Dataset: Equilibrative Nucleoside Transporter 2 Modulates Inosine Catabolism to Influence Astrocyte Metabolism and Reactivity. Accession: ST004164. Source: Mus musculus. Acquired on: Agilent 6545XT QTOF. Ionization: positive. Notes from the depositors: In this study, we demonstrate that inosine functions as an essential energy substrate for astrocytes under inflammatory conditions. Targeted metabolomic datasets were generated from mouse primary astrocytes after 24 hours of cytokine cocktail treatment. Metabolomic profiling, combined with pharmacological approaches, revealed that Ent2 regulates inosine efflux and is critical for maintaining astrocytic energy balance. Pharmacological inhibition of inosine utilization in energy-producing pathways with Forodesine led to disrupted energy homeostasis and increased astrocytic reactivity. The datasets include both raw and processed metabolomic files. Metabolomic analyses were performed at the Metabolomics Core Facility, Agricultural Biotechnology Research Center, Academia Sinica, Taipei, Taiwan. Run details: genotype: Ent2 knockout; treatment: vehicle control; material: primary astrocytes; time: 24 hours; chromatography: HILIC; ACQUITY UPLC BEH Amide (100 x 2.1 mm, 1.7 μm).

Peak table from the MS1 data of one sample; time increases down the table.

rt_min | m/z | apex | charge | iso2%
5.96 | 139.075 | 3.8e2 | - | -
5.96 | 107.086 | 3.4e2 | - | -
5.98 | 109.051 | 5.1e2 | - | -
5.98 | 139.051 | 4.2e2 | - | -
5.98 | 165.054 | 3.1e2 | - | -
5.99 | 223.977 | 6.7e2 | - | -
5.99 | 79.054 | 3.9e2 | - | -
6.00 | 136.931 | 2.7e2 | - | -
6.02 | 132.076 | 5.4e2 | - | -
6.03 | 438.116 | 8.6e2 | - | -
6.03 | 437.302 | 3.1e2 | - | -
6.03 | 195.138 | 2.8e2 | - | -
6.03 | 123.117 | 3.4e2 | - | -
6.04 | 152.057 | 5.4e2 | - | -
6.04 | 466.012 | 5.0e2 | - | -
6.04 | 481.986 | 4.5e2 | - | -
6.04 | 139.075 | 3.6e2 | - | -
6.04 | 121.064 | 3.4e2 | - | -
6.05 | 979.147 | 4.2e2 | 3 | -
6.05 | 251.982 | 2.9e2 | - | -
6.06 | 734.863 | 6.5e2 | - | -
6.06 | 734.613 | 4.6e2 | 2 | -
6.06 | 212.851 | 4.3e2 | - | -
6.06 | 124.086 | 3.5e2 | - | -
6.07 | 152.070 | 2.8e2 | - | -
6.08 | 153.138 | 3.2e2 | - | -
6.08 | 110.071 | 1.0e3 | - | -
6.08 | 196.877 | 5.8e2 | - | -
6.08 | 127.075 | 3.8e2 | - | -
6.08 | 176.875 | 3.2e2 | - | -
6.08 | 218.859 | 3.0e2 | - | -
6.09 | 111.080 | 5.7e2 | - | -
6.09 | 55.054 | 3.6e2 | - | -
6.09 | 429.239 | 3.0e2 | - | -
6.09 | 129.101 | 2.6e2 | - | -
6.10 | 180.904 | 4.6e2 | - | -
6.10 | 174.896 | 3.9e2 | - | -
6.11 | 98.976 | 1.2e3 | - | -
6.11 | 131.129 | 6.1e2 | - | -
6.12 | 114.103 | 1.3e3 | - | -
